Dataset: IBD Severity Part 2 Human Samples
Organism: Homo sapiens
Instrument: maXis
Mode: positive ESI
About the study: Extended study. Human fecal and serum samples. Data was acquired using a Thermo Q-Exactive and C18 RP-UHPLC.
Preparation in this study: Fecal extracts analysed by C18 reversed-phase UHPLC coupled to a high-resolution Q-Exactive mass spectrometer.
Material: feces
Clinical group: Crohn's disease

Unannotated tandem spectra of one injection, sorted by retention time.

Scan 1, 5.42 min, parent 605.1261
73.029 = 13
80.055 = 17
87.044 = 14
89.060 = 54
102.068 = 35
117.092 = 7
124.081 = 46
131.070 = 7
133.086 = 100
134.090 = 6
144.077 = 19
146.094 = 27
155.100 = 16
166.091 = 21
168.107 = 9
175.096 = 6
177.113 = 50
178.117 = 4
188.104 = 11
190.121 = 9
193.113 = 4
199.095 = 4
199.126 = 9
210.118 = 9
219.120 = 4
221.138 = 16
232.131 = 7
254.141 = 6
265.163 = 5
283.177 = 4
309.192 = 4
393.209 = 5
437.236 = 4
481.266 = 4
569.314 = 4

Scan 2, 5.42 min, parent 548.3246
73.029 = 35
80.058 = 9
87.045 = 16
89.060 = 100
100.030 = 5
102.068 = 57
117.091 = 9
124.079 = 17
124.984 = 5
133.087 = 92
137.065 = 10
139.052 = 16
144.078 = 19
146.092 = 13
152.059 = 11
166.090 = 22
168.105 = 12
177.111 = 25
188.104 = 6
196.087 = 13
199.093 = 5
218.100 = 8
221.135 = 10
232.129 = 8
233.073 = 10
251.081 = 8
259.095 = 5
277.098 = 8
295.110 = 6
306.152 = 5
361.187 = 5
375.200 = 6
437.232 = 13
447.237 = 6
481.263 = 7
525.279 = 9

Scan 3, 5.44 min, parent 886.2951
80.055 = 10
87.044 = 26
89.060 = 58
102.067 = 27
113.059 = 17
117.092 = 26
124.081 = 49
131.070 = 13
133.086 = 100
134.089 = 10
144.078 = 15
146.095 = 49
155.099 = 33
159.104 = 10
161.119 = 9
166.091 = 19
168.107 = 23
175.096 = 13
177.113 = 94
178.116 = 9
188.104 = 20
190.119 = 26
199.125 = 32
201.113 = 8
207.790 = 8
210.117 = 18
212.132 = 19
219.124 = 17
221.139 = 56
232.132 = 24
243.154 = 22
254.143 = 9
265.164 = 29
276.157 = 15
309.186 = 16
397.242 = 8

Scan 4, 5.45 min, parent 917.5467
87.046 = 16
89.061 = 33
102.068 = 16
113.059 = 6
117.090 = 19
124.080 = 25
131.069 = 11
133.086 = 100
134.091 = 9
144.077 = 6
146.094 = 48
155.099 = 14
159.104 = 13
166.089 = 6
168.106 = 20
175.095 = 7
177.112 = 66
188.102 = 10
190.121 = 16
193.110 = 6
199.125 = 19
210.118 = 8
212.131 = 9
221.137 = 27
232.131 = 8
243.150 = 9
251.820 = 7
254.146 = 10
265.164 = 16
287.176 = 11
301.842 = 6
309.193 = 12
353.215 = 5
397.249 = 5
485.299 = 6
529.323 = 9

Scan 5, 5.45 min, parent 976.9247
87.045 = 14
89.060 = 51
102.069 = 15
113.059 = 11
117.092 = 21
124.081 = 26
131.070 = 8
133.086 = 100
134.089 = 7
144.077 = 9
146.095 = 26
155.100 = 28
161.119 = 8
166.089 = 8
168.106 = 13
175.097 = 9
177.113 = 69
178.114 = 9
188.102 = 12
190.121 = 16
193.110 = 6
199.125 = 17
201.113 = 13
210.116 = 12
212.131 = 10
221.139 = 42
232.130 = 16
234.147 = 10
243.152 = 19
245.135 = 6
254.143 = 16
265.166 = 18
298.171 = 8
309.187 = 11
353.216 = 15
375.201 = 9

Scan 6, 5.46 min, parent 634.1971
73.029 = 11
80.055 = 16
87.044 = 13
89.060 = 53
102.068 = 39
111.073 = 4
113.060 = 4
117.091 = 8
124.081 = 48
131.070 = 6
133.086 = 100
134.089 = 6
144.077 = 15
146.094 = 32
155.099 = 15
166.090 = 15
168.107 = 11
175.097 = 6
177.113 = 52
178.116 = 6
188.103 = 11
190.121 = 8
199.096 = 3
199.126 = 11
210.116 = 10
212.133 = 3
221.138 = 16
232.129 = 5
254.143 = 5
265.165 = 6
437.233 = 3

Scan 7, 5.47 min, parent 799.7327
73.029 = 7
80.055 = 10
87.044 = 15
89.060 = 63
102.068 = 24
113.059 = 7
117.091 = 15
124.081 = 39
131.070 = 10
133.086 = 100
134.089 = 6
144.077 = 13
146.094 = 43
155.099 = 20
159.103 = 5
166.090 = 17
168.108 = 24
175.096 = 10
177.112 = 77
178.116 = 8
188.103 = 18
190.120 = 15
193.111 = 5
199.125 = 14
201.112 = 5
210.118 = 13
212.134 = 6
219.121 = 8
221.138 = 34
232.130 = 8
235.793 = 6
243.150 = 13
254.145 = 9
265.163 = 12
298.171 = 5
309.189 = 10

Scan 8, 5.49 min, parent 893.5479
80.055 = 5
87.045 = 17
89.060 = 30
102.068 = 12
113.059 = 10
117.091 = 22
124.081 = 31
131.070 = 9
133.087 = 100
134.090 = 8
144.077 = 9
146.094 = 29
155.100 = 14
157.086 = 6
161.117 = 5
166.091 = 8
168.107 = 15
175.096 = 9
177.113 = 68
188.103 = 11
190.120 = 17
199.126 = 19
201.112 = 5
210.118 = 9
212.136 = 9
219.124 = 5
221.139 = 29
232.129 = 12
243.151 = 11
245.138 = 5
254.142 = 6
265.164 = 18
276.156 = 6
309.191 = 12
353.215 = 8
397.248 = 5

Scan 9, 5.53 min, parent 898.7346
73.028 = 6
80.054 = 7
87.044 = 18
89.060 = 57
102.068 = 22
113.060 = 8
117.091 = 21
124.081 = 37
131.071 = 12
133.086 = 100
134.088 = 6
144.078 = 5
146.094 = 33
155.099 = 14
161.118 = 9
166.090 = 16
168.107 = 24
175.097 = 12
177.113 = 79
178.116 = 6
188.104 = 17
190.120 = 25
199.127 = 22
210.118 = 11
212.133 = 9
219.125 = 10
221.139 = 37
232.130 = 12
243.152 = 13
254.142 = 8
265.166 = 17
276.157 = 8
287.176 = 6
309.190 = 11
353.218 = 8
397.241 = 5

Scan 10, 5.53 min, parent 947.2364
87.044 = 13
89.060 = 43
102.068 = 13
113.060 = 13
117.091 = 21
124.082 = 27
131.070 = 12
133.086 = 100
134.088 = 6
146.094 = 29
155.099 = 20
157.086 = 6
159.101 = 6
161.117 = 8
166.091 = 9
168.107 = 29
175.096 = 16
177.113 = 67
178.115 = 6
188.105 = 13
190.121 = 22
199.125 = 13
201.111 = 7
210.119 = 11
212.133 = 16
219.125 = 9
221.139 = 42
232.129 = 9
234.147 = 10
243.153 = 17
265.164 = 30
309.191 = 13
353.216 = 11
397.239 = 6
485.293 = 7
529.324 = 6

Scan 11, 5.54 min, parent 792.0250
73.029 = 6
73.064 = 4
80.055 = 8
87.044 = 16
89.060 = 46
102.067 = 29
113.060 = 10
117.091 = 17
124.081 = 41
131.069 = 9
133.086 = 100
134.090 = 6
144.077 = 7
146.094 = 30
155.099 = 22
159.102 = 4
166.090 = 11
168.107 = 21
175.095 = 8
177.112 = 70
178.114 = 5
188.104 = 12
190.121 = 15
199.126 = 13
210.117 = 12
212.134 = 7
219.121 = 4
221.139 = 28
222.142 = 4
232.128 = 10
235.791 = 5
243.152 = 7
254.141 = 7
265.164 = 11
276.155 = 6
309.189 = 7

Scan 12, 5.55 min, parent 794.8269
73.028 = 7
80.054 = 7
87.044 = 21
89.060 = 50
102.068 = 25
113.060 = 6
117.092 = 14
124.080 = 50
131.070 = 9
133.086 = 100
134.090 = 6
144.077 = 8
146.094 = 32
155.099 = 15
157.085 = 3
161.117 = 4
166.090 = 14
168.107 = 16
175.098 = 14
177.112 = 66
178.116 = 5
188.104 = 13
190.120 = 14
199.126 = 13
207.787 = 4
210.117 = 7
212.134 = 7
219.124 = 5
221.139 = 26
232.129 = 9
243.151 = 6
254.144 = 7
263.145 = 4
265.164 = 12
309.191 = 6
327.201 = 4

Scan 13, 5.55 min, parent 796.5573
73.029 = 5
80.055 = 10
87.044 = 15
89.060 = 45
102.068 = 33
113.060 = 9
117.091 = 15
124.081 = 39
131.069 = 6
133.086 = 100
144.076 = 13
146.094 = 45
155.099 = 19
159.101 = 4
161.116 = 6
166.090 = 14
168.106 = 23
175.097 = 10
177.113 = 66
178.115 = 5
188.103 = 17
190.120 = 16
199.125 = 13
201.112 = 5
207.786 = 5
210.116 = 10
212.134 = 7
219.123 = 4
221.138 = 28
232.130 = 7
243.151 = 11
254.145 = 7
265.165 = 13
279.823 = 4
309.193 = 10
459.282 = 4

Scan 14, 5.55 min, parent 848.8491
80.054 = 9
87.045 = 17
89.060 = 44
102.068 = 31
117.091 = 22
124.081 = 38
131.070 = 10
133.086 = 100
134.090 = 6
144.078 = 11
146.094 = 32
155.099 = 17
157.087 = 6
159.103 = 5
161.119 = 7
166.089 = 13
168.107 = 27
175.095 = 11
177.112 = 70
178.116 = 7
188.104 = 7
190.119 = 21
193.111 = 6
199.125 = 15
201.111 = 6
210.118 = 10
212.133 = 10
219.123 = 7
221.139 = 35
222.145 = 6
232.130 = 12
243.151 = 10
254.140 = 9
265.164 = 17
309.194 = 12
353.217 = 7

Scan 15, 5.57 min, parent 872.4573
80.055 = 9
87.044 = 12
89.060 = 63
102.068 = 27
113.058 = 9
115.075 = 6
117.092 = 18
124.079 = 33
131.071 = 7
133.086 = 100
134.088 = 9
144.079 = 11
146.094 = 48
155.099 = 23
157.088 = 11
161.118 = 12
166.091 = 18
168.107 = 25
175.096 = 15
177.112 = 84
178.116 = 16
188.105 = 11
190.121 = 21
199.126 = 31
210.115 = 16
212.132 = 14
219.123 = 12
221.140 = 40
222.140 = 12
232.128 = 20
243.151 = 13
254.145 = 10
265.164 = 20
287.175 = 9
309.186 = 10
397.239 = 6

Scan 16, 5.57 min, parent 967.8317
73.064 = 7
87.045 = 11
89.060 = 34
102.068 = 21
113.057 = 14
117.091 = 20
124.081 = 12
131.069 = 11
133.086 = 100
144.075 = 8
146.095 = 18
155.095 = 11
161.116 = 19
166.089 = 20
168.106 = 24
177.113 = 75
178.116 = 13
188.103 = 14
190.123 = 9
199.125 = 15
212.135 = 13
219.123 = 15
221.139 = 32
226.956 = 7
232.129 = 10
243.152 = 27
245.140 = 12
253.135 = 8
265.165 = 13
287.182 = 13
298.177 = 17
308.160 = 9
309.191 = 9
353.215 = 14
485.286 = 8
486.299 = 7

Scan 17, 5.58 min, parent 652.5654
73.028 = 13
80.054 = 25
87.044 = 18
89.060 = 59
90.064 = 4
102.068 = 46
111.074 = 5
113.059 = 4
117.090 = 6
124.081 = 50
133.086 = 100
134.089 = 6
144.076 = 29
146.094 = 32
155.100 = 21
159.102 = 4
164.101 = 4
166.090 = 21
168.107 = 17
175.095 = 6
177.112 = 67
178.116 = 10
188.104 = 23
190.120 = 9
191.768 = 5
199.124 = 9
210.116 = 13
221.138 = 19
232.128 = 6
235.796 = 8
236.128 = 4
254.142 = 9
265.163 = 9
309.189 = 5
393.212 = 4
525.289 = 4

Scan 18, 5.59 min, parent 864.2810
87.043 = 19
89.060 = 45
102.067 = 37
111.076 = 8
117.093 = 22
124.079 = 25
131.070 = 11
133.086 = 100
146.094 = 16
155.099 = 25
168.107 = 31
175.094 = 22
177.113 = 58
188.104 = 17
190.121 = 17
193.113 = 8
199.127 = 23
209.110 = 7
210.117 = 12
219.123 = 12
221.142 = 28
223.130 = 9
223.156 = 10
232.129 = 12
233.787 = 8
243.148 = 7
254.144 = 14
265.159 = 12
267.150 = 8
280.152 = 7
309.177 = 11
330.211 = 7
342.194 = 8
353.209 = 7
459.283 = 9
644.017 = 9

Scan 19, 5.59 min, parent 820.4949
73.029 = 9
80.056 = 13
87.044 = 20
89.060 = 33
102.069 = 31
115.080 = 9
117.090 = 14
124.081 = 50
131.071 = 8
133.086 = 97
134.089 = 7
144.078 = 15
146.094 = 38
155.098 = 21
157.087 = 10
159.102 = 9
166.092 = 24
168.106 = 23
177.113 = 100
179.100 = 11
186.117 = 9
188.102 = 16
190.122 = 16
197.079 = 7
210.112 = 10
219.120 = 19
221.138 = 36
232.128 = 7
233.788 = 9
254.144 = 11
265.165 = 11
298.170 = 7
307.177 = 8
309.189 = 10
459.279 = 10
529.321 = 7

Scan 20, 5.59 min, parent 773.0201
73.029 = 14
80.054 = 17
87.044 = 19
89.060 = 86
102.068 = 50
113.060 = 15
115.075 = 8
117.093 = 9
124.082 = 77
131.071 = 20
133.086 = 100
144.077 = 21
146.094 = 46
155.100 = 20
166.092 = 23
168.107 = 34
175.096 = 10
177.112 = 90
178.116 = 10
188.102 = 19
190.120 = 33
193.109 = 9
199.125 = 24
210.115 = 17
219.123 = 11
221.139 = 39
232.129 = 10
243.150 = 15
247.130 = 8
263.146 = 7
265.164 = 27
280.153 = 7
298.167 = 7
309.173 = 12
331.171 = 8
529.320 = 6

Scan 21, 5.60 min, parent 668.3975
73.030 = 9
80.054 = 10
87.044 = 11
89.060 = 55
102.068 = 31
111.074 = 5
117.092 = 8
124.081 = 51
131.070 = 6
132.074 = 3
133.086 = 100
134.089 = 9
144.077 = 24
146.094 = 40
155.099 = 9
164.105 = 4
166.091 = 10
168.107 = 16
175.095 = 9
177.112 = 65
178.115 = 5
188.105 = 21
190.121 = 4
199.092 = 5
199.126 = 14
206.778 = 3
210.116 = 15
219.123 = 3
221.138 = 31
232.130 = 13
235.791 = 7
243.151 = 3
254.144 = 8
265.165 = 8
309.191 = 5
393.207 = 4

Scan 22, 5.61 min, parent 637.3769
73.029 = 14
80.055 = 13
87.045 = 11
89.060 = 44
90.063 = 6
102.068 = 27
113.060 = 5
117.090 = 6
124.081 = 40
131.072 = 7
133.086 = 100
134.091 = 9
144.077 = 19
146.094 = 29
155.099 = 19
166.089 = 21
168.108 = 18
175.095 = 8
177.112 = 66
188.103 = 26
190.120 = 7
199.095 = 4
199.124 = 15
210.116 = 16
221.138 = 20
232.129 = 10
235.794 = 7
243.151 = 5
254.145 = 8
265.145 = 6
279.822 = 4
393.216 = 4
437.233 = 5
525.290 = 5
595.334 = 4
613.334 = 4

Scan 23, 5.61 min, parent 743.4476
73.030 = 8
80.055 = 9
87.043 = 12
89.060 = 47
102.067 = 23
113.060 = 4
115.076 = 6
117.092 = 9
124.081 = 33
131.072 = 9
133.086 = 100
144.076 = 12
146.094 = 24
155.098 = 14
159.101 = 6
166.091 = 21
168.106 = 13
175.094 = 7
177.112 = 69
178.115 = 7
188.103 = 21
190.120 = 9
199.125 = 13
210.117 = 17
214.105 = 5
219.122 = 6
221.139 = 9
235.792 = 8
254.142 = 9
276.154 = 9
283.175 = 6
298.173 = 4
437.232 = 5
657.357 = 4
701.410 = 5
702.390 = 5

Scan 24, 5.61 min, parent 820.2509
73.062 = 8
80.054 = 12
87.044 = 19
89.059 = 30
102.066 = 18
113.059 = 13
117.091 = 11
124.080 = 25
131.073 = 18
133.086 = 100
134.088 = 9
142.090 = 7
144.075 = 14
146.093 = 21
155.097 = 20
161.118 = 11
166.092 = 6
168.109 = 22
177.113 = 56
188.099 = 6
190.119 = 20
199.123 = 15
210.116 = 12
212.134 = 8
219.119 = 7
221.137 = 41
232.130 = 22
245.139 = 6
265.165 = 10
281.166 = 7
283.172 = 7
303.171 = 7
341.703 = 6
404.383 = 6
579.870 = 7
595.325 = 7

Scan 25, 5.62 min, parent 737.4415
73.029 = 7
87.042 = 10
89.060 = 48
102.068 = 50
117.090 = 6
124.081 = 72
133.086 = 100
134.089 = 14
144.078 = 17
146.095 = 75
155.099 = 27
166.090 = 38
168.107 = 24
175.098 = 13
177.113 = 91
188.105 = 19
190.121 = 14
193.112 = 14
199.124 = 20
201.110 = 9
210.117 = 12
212.134 = 9
219.124 = 12
221.137 = 53
232.130 = 22
235.793 = 9
243.149 = 16
254.142 = 16
265.142 = 11
265.165 = 10
283.171 = 6
331.179 = 7
353.222 = 9
437.235 = 6
481.256 = 8
644.021 = 18

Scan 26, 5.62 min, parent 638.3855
58.042 = 4
73.028 = 12
73.064 = 4
80.055 = 15
87.044 = 13
89.060 = 61
102.068 = 30
113.059 = 4
117.091 = 8
124.081 = 37
131.068 = 5
133.086 = 100
134.088 = 7
144.077 = 23
146.094 = 24
155.099 = 14
166.091 = 23
168.107 = 8
175.091 = 5
177.113 = 54
188.103 = 19
190.121 = 6
193.113 = 4
199.125 = 7
210.117 = 10
212.135 = 3
221.139 = 14
232.130 = 12
254.146 = 4
265.145 = 5
265.163 = 6
276.155 = 5
283.176 = 4
309.188 = 3
569.310 = 4
635.364 = 3

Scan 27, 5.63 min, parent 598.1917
73.029 = 26
80.055 = 14
87.045 = 11
89.060 = 85
90.062 = 6
102.067 = 29
124.080 = 39
131.070 = 7
133.086 = 100
134.089 = 9
137.064 = 8
143.067 = 7
144.076 = 34
146.093 = 11
166.089 = 8
168.106 = 7
174.073 = 6
175.088 = 5
177.113 = 38
188.104 = 20
190.099 = 5
190.122 = 5
193.113 = 5
199.093 = 5
221.138 = 11
232.125 = 7
233.070 = 10
251.080 = 5
254.141 = 15
265.148 = 5
265.168 = 5
277.096 = 6
393.207 = 5
437.241 = 7
481.264 = 10
525.294 = 4

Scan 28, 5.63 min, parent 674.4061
73.028 = 5
80.055 = 13
87.044 = 17
89.060 = 52
90.065 = 4
102.068 = 30
111.074 = 5
115.074 = 4
117.091 = 12
124.081 = 42
131.070 = 7
133.086 = 100
134.088 = 9
144.077 = 20
146.095 = 30
155.099 = 22
166.090 = 20
168.107 = 18
175.097 = 7
177.112 = 58
190.123 = 11
199.124 = 10
203.101 = 4
210.116 = 12
219.125 = 4
221.139 = 22
232.129 = 10
243.151 = 7
254.143 = 9
265.151 = 7
283.169 = 4
287.146 = 5
309.190 = 5
353.219 = 5
481.260 = 4
626.345 = 4

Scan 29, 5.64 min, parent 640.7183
73.028 = 11
80.054 = 13
87.044 = 17
89.059 = 48
102.067 = 27
117.091 = 7
124.081 = 36
131.070 = 7
133.086 = 100
134.088 = 5
144.077 = 30
146.094 = 35
155.099 = 19
160.082 = 4
166.092 = 18
168.108 = 9
175.093 = 5
177.113 = 54
188.103 = 20
190.122 = 8
199.123 = 10
210.117 = 16
219.118 = 5
221.137 = 21
232.129 = 8
235.794 = 8
254.143 = 7
265.138 = 5
265.165 = 7
276.158 = 4
309.191 = 4
393.214 = 4
415.249 = 4
481.262 = 4
569.315 = 4
613.338 = 7

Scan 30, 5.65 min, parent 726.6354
73.029 = 14
80.055 = 31
87.044 = 12
89.060 = 96
90.066 = 6
102.068 = 71
111.074 = 5
113.061 = 12
115.077 = 6
117.092 = 17
120.077 = 6
124.082 = 54
131.068 = 5
133.086 = 100
134.089 = 10
135.102 = 8
144.078 = 32
146.093 = 20
155.100 = 14
166.089 = 28
168.111 = 6
174.075 = 6
177.111 = 40
188.104 = 17
190.121 = 12
193.116 = 6
196.083 = 7
210.118 = 12
221.139 = 10
251.079 = 5
254.144 = 8
262.126 = 7
265.148 = 6
276.152 = 7
438.244 = 5
613.335 = 6

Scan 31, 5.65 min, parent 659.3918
73.029 = 13
80.054 = 16
87.044 = 12
89.059 = 57
102.067 = 29
111.074 = 6
117.091 = 11
124.081 = 73
131.070 = 12
133.086 = 100
134.090 = 9
144.077 = 22
146.094 = 29
155.098 = 22
166.091 = 23
168.106 = 16
177.113 = 72
178.115 = 5
188.103 = 27
190.122 = 11
191.769 = 5
193.115 = 5
199.124 = 9
210.118 = 13
221.139 = 23
232.129 = 10
235.792 = 5
243.149 = 5
254.146 = 12
265.161 = 12
331.181 = 5
393.208 = 6
419.225 = 5
507.278 = 4
569.312 = 6
657.035 = 5

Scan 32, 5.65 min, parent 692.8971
73.028 = 14
80.055 = 15
87.044 = 12
89.060 = 55
102.068 = 48
113.059 = 8
117.089 = 11
124.081 = 49
131.070 = 6
133.086 = 100
144.078 = 19
146.095 = 53
155.099 = 23
159.100 = 6
161.118 = 6
166.091 = 18
168.106 = 17
175.095 = 7
177.112 = 74
178.119 = 10
188.102 = 11
191.770 = 6
193.113 = 7
199.126 = 19
210.117 = 17
212.136 = 5
221.139 = 26
232.129 = 19
235.795 = 9
243.152 = 6
254.142 = 20
276.152 = 8
279.823 = 6
309.187 = 10
415.259 = 7
525.292 = 6

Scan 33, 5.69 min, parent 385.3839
67.055 = 7
69.070 = 18
70.066 = 23
77.005 = 6
80.948 = 7
81.070 = 7
83.084 = 6
85.027 = 7
86.096 = 100
87.100 = 13
93.069 = 18
95.085 = 6
98.074 = 7
103.122 = 6
107.083 = 5
109.099 = 7
113.096 = 9
115.088 = 15
116.070 = 5
135.115 = 11
175.122 = 9
185.012 = 5
224.939 = 6
309.143 = 6
316.840 = 5
350.337 = 11
367.373 = 12
368.366 = 7

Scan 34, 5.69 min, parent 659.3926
73.029 = 14
73.063 = 7
80.055 = 8
87.043 = 11
89.060 = 51
102.067 = 35
117.091 = 12
124.081 = 46
131.071 = 9
133.085 = 100
134.090 = 6
142.090 = 6
144.078 = 33
146.093 = 40
155.099 = 32
166.091 = 27
168.107 = 25
175.096 = 6
177.113 = 75
188.103 = 32
199.124 = 16
207.786 = 10
210.118 = 20
212.133 = 8
219.115 = 7
221.138 = 28
223.125 = 6
232.128 = 15
235.792 = 6
243.152 = 8
250.803 = 6
254.145 = 10
265.163 = 15
309.192 = 12
327.207 = 6
657.367 = 7

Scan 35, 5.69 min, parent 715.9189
73.028 = 7
80.054 = 9
87.044 = 10
89.059 = 46
102.068 = 29
117.091 = 14
124.080 = 34
131.071 = 8
133.086 = 100
144.078 = 19
146.093 = 34
155.099 = 17
166.091 = 20
168.106 = 18
175.090 = 8
177.113 = 51
178.116 = 5
188.102 = 12
190.120 = 5
193.113 = 8
199.126 = 15
210.116 = 15
219.118 = 11
221.139 = 24
232.133 = 8
235.797 = 8
254.142 = 10
265.157 = 7
279.821 = 8
309.189 = 5
419.227 = 5
481.265 = 6
567.294 = 6
701.402 = 7
712.380 = 5
714.391 = 5

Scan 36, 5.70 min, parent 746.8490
80.054 = 19
87.046 = 10
89.059 = 47
102.067 = 42
103.887 = 6
124.081 = 66
131.068 = 11
132.070 = 6
133.086 = 100
144.076 = 16
146.094 = 39
155.100 = 17
166.091 = 28
168.108 = 21
175.097 = 6
177.111 = 66
188.104 = 34
190.122 = 11
195.112 = 8
199.107 = 8
199.128 = 24
210.117 = 14
212.134 = 6
219.125 = 16
221.135 = 24
232.131 = 15
254.140 = 11
260.155 = 7
264.807 = 7
265.165 = 16
267.169 = 6
279.818 = 13
309.189 = 14
375.198 = 6
483.673 = 7
515.268 = 6

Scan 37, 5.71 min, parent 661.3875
73.028 = 9
80.053 = 12
87.045 = 11
89.060 = 56
102.068 = 40
117.091 = 10
124.081 = 51
133.086 = 100
137.062 = 4
144.078 = 18
146.094 = 40
155.098 = 16
159.101 = 5
161.119 = 6
166.090 = 31
168.107 = 4
175.094 = 6
177.112 = 50
178.117 = 7
188.104 = 13
191.768 = 5
199.126 = 9
210.116 = 21
219.120 = 4
221.140 = 18
223.121 = 5
232.128 = 13
245.142 = 6
254.143 = 17
263.149 = 5
265.139 = 7
279.818 = 8
309.171 = 6
393.212 = 7
481.264 = 5
657.369 = 5

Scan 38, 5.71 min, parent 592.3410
73.029 = 7
80.054 = 12
87.044 = 7
89.060 = 52
102.069 = 36
115.082 = 5
117.092 = 5
120.077 = 4
124.081 = 45
133.086 = 100
142.091 = 5
143.068 = 5
144.076 = 20
146.094 = 27
149.085 = 4
155.099 = 16
166.090 = 19
177.112 = 53
188.104 = 28
191.772 = 5
199.124 = 6
210.116 = 10
221.138 = 18
232.128 = 14
233.068 = 5
254.144 = 10
279.824 = 5
287.143 = 5
309.191 = 4
393.205 = 7
394.210 = 5
419.228 = 7
437.240 = 7
481.269 = 6
525.283 = 5
569.311 = 7

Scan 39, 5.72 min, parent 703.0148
73.065 = 7
80.055 = 12
87.044 = 10
89.060 = 53
102.068 = 29
113.058 = 8
124.081 = 47
133.086 = 100
134.089 = 10
144.077 = 20
146.093 = 29
155.100 = 15
166.090 = 25
168.107 = 16
175.091 = 9
177.112 = 63
178.115 = 8
188.104 = 19
190.121 = 11
193.113 = 15
199.124 = 15
210.117 = 17
219.120 = 6
221.137 = 25
232.129 = 12
235.790 = 6
250.801 = 6
254.143 = 17
265.165 = 13
279.820 = 6
280.155 = 6
284.134 = 6
309.191 = 6
314.923 = 8
644.008 = 20
645.021 = 6

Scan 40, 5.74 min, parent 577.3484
73.028 = 11
80.055 = 17
87.043 = 17
89.061 = 77
102.068 = 52
111.072 = 14
124.080 = 44
133.086 = 100
134.089 = 15
144.076 = 20
146.095 = 25
155.099 = 10
164.096 = 6
166.090 = 38
175.093 = 9
177.112 = 63
188.103 = 23
191.772 = 7
199.097 = 6
199.125 = 5
210.118 = 6
221.141 = 23
232.129 = 36
233.073 = 7
248.792 = 6
254.143 = 7
265.162 = 9
279.820 = 7
283.174 = 7
298.167 = 8
393.205 = 9
394.205 = 6
405.205 = 5
525.298 = 9
557.291 = 6
569.298 = 6
